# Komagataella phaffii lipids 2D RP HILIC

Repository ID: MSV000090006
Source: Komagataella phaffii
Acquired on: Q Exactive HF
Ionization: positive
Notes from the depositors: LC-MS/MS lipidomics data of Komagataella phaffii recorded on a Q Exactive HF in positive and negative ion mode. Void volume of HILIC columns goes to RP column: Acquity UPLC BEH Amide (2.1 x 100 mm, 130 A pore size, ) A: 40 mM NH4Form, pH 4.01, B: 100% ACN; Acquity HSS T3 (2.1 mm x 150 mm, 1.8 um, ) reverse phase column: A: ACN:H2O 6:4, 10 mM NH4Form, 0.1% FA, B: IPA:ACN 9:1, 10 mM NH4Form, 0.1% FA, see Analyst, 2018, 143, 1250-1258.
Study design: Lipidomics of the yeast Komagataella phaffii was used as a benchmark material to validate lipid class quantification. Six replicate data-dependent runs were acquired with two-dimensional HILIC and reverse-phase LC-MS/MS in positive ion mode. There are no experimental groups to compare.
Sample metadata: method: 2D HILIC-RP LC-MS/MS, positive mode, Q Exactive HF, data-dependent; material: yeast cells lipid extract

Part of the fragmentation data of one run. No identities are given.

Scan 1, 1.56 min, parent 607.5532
[
66.065(5)
179.870(4)
210.185(100)
214.237(19)
214.262(15)
227.212(82)
307.921(5)
439.204(10)
495.265(49)
530.497(8)
]

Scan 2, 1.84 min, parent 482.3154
[
89.060(11)
133.087(4)
283.264(100)
304.329(13)
304.370(7)
357.239(3)
]

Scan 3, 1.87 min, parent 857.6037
[
116.071(100)
304.346(22)
599.503(54)
751.685(4)
]

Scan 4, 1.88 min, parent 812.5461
[
67.054(4)
77.037(3)
116.071(100)
123.117(3)
237.988(15)
263.238(5)
304.361(16)
599.504(47)
749.364(5)
]

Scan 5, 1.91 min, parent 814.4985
[
81.070(3)
95.086(5)
102.055(5)
116.071(19)
136.940(4)
237.988(100)
239.987(12)
597.492(4)
598.491(44)
601.517(10)
]

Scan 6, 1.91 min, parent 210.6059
[
72.081(7)
98.067(5)
139.123(100)
167.154(22)
]

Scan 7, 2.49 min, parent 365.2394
[
224.103(8)
256.130(100)
288.156(21)
304.342(5)
]

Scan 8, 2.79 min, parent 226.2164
[
69.070(32)
81.070(32)
83.085(39)
95.086(41)
97.101(37)
109.101(32)
180.175(32)
191.180(76)
209.190(37)
226.219(100)
]

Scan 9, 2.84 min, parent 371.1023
[
89.060(5)
94.930(100)
352.052(4)
371.103(29)
]

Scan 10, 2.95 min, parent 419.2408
[
145.923(2)
211.196(4)
211.213(4)
211.231(3)
211.754(11)
211.784(10)
251.981(2)
304.343(8)
419.240(100)
]

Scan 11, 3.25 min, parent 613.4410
[
304.327(6)
304.368(7)
426.317(5)
483.303(3)
492.366(5)
501.311(4)
539.364(5)
566.438(14)
595.427(11)
613.440(100)
]

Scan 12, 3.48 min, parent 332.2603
[
114.072(100)
132.082(18)
150.093(57)
212.812(3)
212.838(18)
212.860(5)
227.201(11)
270.242(4)
304.354(3)
314.250(22)
]

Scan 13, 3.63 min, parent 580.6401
[
92.939(2)
142.002(2)
285.102(2)
304.349(10)
322.065(2)
421.708(2)
562.630(4)
580.639(100)
]

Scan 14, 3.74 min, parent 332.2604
[
88.076(3)
114.072(100)
132.083(23)
150.093(55)
212.822(4)
212.845(6)
227.202(11)
270.242(7)
314.249(26)
]

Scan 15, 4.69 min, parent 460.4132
[
140.143(10)
199.012(3)
223.857(2)
348.287(11)
370.717(2)
460.413(100)
]

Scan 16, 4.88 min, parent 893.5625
[
86.097(21)
118.947(6)
146.982(54)
304.358(48)
603.536(10)
625.517(100)
749.511(58)
758.704(6)
758.843(6)
808.579(52)
]

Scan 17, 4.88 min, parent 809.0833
[
86.097(31)
146.982(100)
184.073(87)
265.252(4)
467.254(6)
603.535(32)
625.517(89)
626.521(5)
749.510(21)
]

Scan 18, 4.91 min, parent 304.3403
[
74.060(13)
122.081(100)
256.264(64)
]

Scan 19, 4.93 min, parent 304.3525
[
53.932(8)
74.060(20)
122.081(100)
256.264(41)
]

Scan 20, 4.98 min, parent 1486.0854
[
184.074(100)
600.507(3)
601.520(24)
602.524(7)
603.535(19)
756.556(4)
]

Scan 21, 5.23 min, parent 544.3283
[
52.008(5)
85.024(5)
147.081(100)
153.091(14)
215.270(22)
261.989(6)
371.973(7)
]

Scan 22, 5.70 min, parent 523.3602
[
184.073(100)
185.077(27)
186.078(6)
]

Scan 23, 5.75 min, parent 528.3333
[
133.101(100)
149.096(23)
171.101(9)
189.112(8)
215.090(21)
215.115(13)
304.352(6)
339.302(6)
404.943(6)
513.526(5)
]

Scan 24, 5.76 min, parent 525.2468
[
104.107(80)
105.111(17)
184.073(100)
185.077(20)
304.351(4)
473.248(3)
507.362(13)
525.247(34)
]

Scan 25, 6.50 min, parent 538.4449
[
71.018(3)
169.093(3)
210.895(38)
304.351(13)
426.322(12)
491.445(7)
538.444(100)
]

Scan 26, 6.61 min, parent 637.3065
[
337.023(3)
393.085(13)
469.116(5)
525.181(47)
581.243(100)
637.310(9)
]

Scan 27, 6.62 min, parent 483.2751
[
112.895(7)
133.101(7)
135.159(4)
147.081(100)
149.095(8)
153.091(10)
211.233(43)
213.809(5)
304.331(9)
304.369(7)
]

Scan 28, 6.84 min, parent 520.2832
[
91.054(5)
112.896(10)
121.876(5)
133.101(100)
149.096(22)
207.078(23)
211.122(62)
304.343(20)
456.120(5)
516.903(5)
]

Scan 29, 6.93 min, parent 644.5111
[
89.060(7)
133.086(5)
300.101(5)
378.258(7)
445.316(6)
446.322(6)
490.382(5)
531.377(4)
532.381(45)
644.508(100)
]

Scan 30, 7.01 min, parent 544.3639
[
60.046(3)
112.896(5)
133.101(100)
147.080(5)
153.091(18)
210.906(25)
210.932(30)
213.149(6)
291.864(5)
304.340(10)
]

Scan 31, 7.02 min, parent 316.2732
[
74.060(100)
106.894(3)
112.896(15)
251.716(5)
271.732(11)
304.343(15)
316.272(20)
]

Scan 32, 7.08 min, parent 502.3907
[
213.020(12)
353.248(14)
439.321(100)
]

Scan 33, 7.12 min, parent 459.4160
[
74.097(100)
347.141(11)
403.203(41)
]

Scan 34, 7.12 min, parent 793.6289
[
81.019(53)
94.026(6)
150.089(7)
178.120(6)
206.151(6)
221.175(74)
250.178(100)
266.172(30)
362.303(6)
406.292(7)
]

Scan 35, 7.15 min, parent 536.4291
[
70.982(3)
89.104(3)
255.084(3)
304.350(5)
312.181(4)
424.304(13)
489.425(7)
536.429(100)
]

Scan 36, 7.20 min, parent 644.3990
[
95.016(4)
133.101(100)
147.081(7)
153.091(5)
210.787(6)
210.812(19)
213.094(9)
295.174(23)
304.354(8)
313.183(3)
]

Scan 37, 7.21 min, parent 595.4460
[
80.106(4)
200.051(3)
210.186(37)
210.807(24)
210.834(27)
224.113(4)
227.211(5)
304.335(13)
304.371(5)
595.447(100)
]

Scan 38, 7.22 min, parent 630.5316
[
59.030(2)
70.057(2)
225.060(4)
304.337(5)
355.069(4)
356.067(3)
357.068(15)
476.409(4)
518.405(35)
630.532(100)
]

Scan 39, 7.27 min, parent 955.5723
[
142.385(3)
211.116(46)
304.340(16)
955.569(100)
]

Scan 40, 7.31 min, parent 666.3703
[
186.235(3)
212.026(33)
271.206(7)
279.115(4)
335.176(8)
409.778(4)
453.123(6)
509.187(35)
565.256(12)
621.311(100)
]

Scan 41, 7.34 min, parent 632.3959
[
91.054(3)
133.101(100)
147.081(20)
149.096(5)
153.091(4)
304.340(4)
319.191(4)
519.412(4)
520.412(7)
]

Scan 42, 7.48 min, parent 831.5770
[
211.087(3)
301.140(5)
304.342(7)
413.266(100)
430.702(4)
441.298(71)
]

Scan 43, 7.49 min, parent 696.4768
[
304.364(6)
495.262(16)
511.261(52)
551.326(13)
567.324(100)
584.319(20)
623.387(73)
640.382(14)
661.438(10)
679.445(15)
]

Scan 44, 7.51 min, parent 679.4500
[
212.985(18)
493.252(22)
495.267(25)
511.261(48)
549.314(100)
551.325(13)
567.325(33)
605.375(94)
623.391(10)
661.440(43)
]

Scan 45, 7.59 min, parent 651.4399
[
72.939(6)
106.951(13)
174.938(22)
211.042(62)
211.066(12)
226.952(44)
242.925(100)
304.339(25)
326.342(99)
413.497(8)
]

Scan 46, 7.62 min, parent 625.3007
[
73.890(5)
74.096(9)
92.938(6)
96.079(5)
158.964(9)
216.923(74)
226.952(100)
304.350(28)
625.306(7)
]

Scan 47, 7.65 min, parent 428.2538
[
229.001(22)
230.002(11)
265.074(12)
266.076(16)
280.092(9)
282.072(9)
296.087(8)
298.066(12)
304.357(9)
428.254(100)
]

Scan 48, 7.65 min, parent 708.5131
[
88.112(3)
102.128(100)
232.896(22)
242.926(9)
304.328(5)
304.365(4)
495.265(8)
551.324(11)
607.387(4)
]

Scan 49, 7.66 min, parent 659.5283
[
74.097(100)
141.143(5)
304.333(21)
305.247(49)
337.273(9)
341.729(5)
379.285(8)
397.301(5)
417.027(5)
521.014(5)
]

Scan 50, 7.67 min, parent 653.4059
[
74.044(23)
273.330(25)
304.357(97)
495.263(37)
496.270(49)
552.332(100)
]

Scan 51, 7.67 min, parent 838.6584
[
88.112(100)
226.952(37)
294.940(3)
362.926(20)
430.913(6)
]

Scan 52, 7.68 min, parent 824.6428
[
74.097(100)
210.938(35)
236.792(4)
304.339(11)
]

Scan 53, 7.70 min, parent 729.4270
[
279.091(5)
303.181(14)
349.033(3)
427.252(100)
427.310(4)
574.819(3)
]

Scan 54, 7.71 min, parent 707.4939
[
304.350(9)
495.267(32)
496.270(50)
551.330(43)
552.333(100)
607.392(20)
608.396(69)
639.495(11)
664.460(18)
]

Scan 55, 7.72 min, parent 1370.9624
[
211.185(3)
495.267(18)
496.269(8)
551.329(61)
552.333(37)
607.392(100)
608.396(71)
663.455(67)
664.459(60)
]

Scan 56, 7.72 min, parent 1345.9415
[
496.270(25)
551.330(43)
552.333(73)
553.336(45)
607.392(50)
608.396(100)
609.399(75)
663.455(22)
664.459(54)
665.462(50)
]

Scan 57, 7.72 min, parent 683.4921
[
150.055(24)
496.270(14)
497.274(38)
498.276(39)
553.337(59)
554.339(100)
609.398(25)
610.403(73)
615.497(55)
666.468(22)
]

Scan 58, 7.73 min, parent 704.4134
[
158.964(11)
226.927(4)
226.952(100)
227.955(42)
228.958(6)
304.331(7)
704.417(59)
]

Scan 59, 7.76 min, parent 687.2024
[
91.057(53)
239.095(38)
356.070(37)
357.068(43)
358.069(37)
359.029(60)
360.029(81)
361.027(100)
362.027(66)
432.087(39)
]

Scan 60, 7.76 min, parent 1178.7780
[
90.977(3)
158.964(7)
226.952(40)
294.938(8)
362.926(70)
430.914(100)
498.900(24)
559.520(12)
566.890(12)
702.859(6)
]
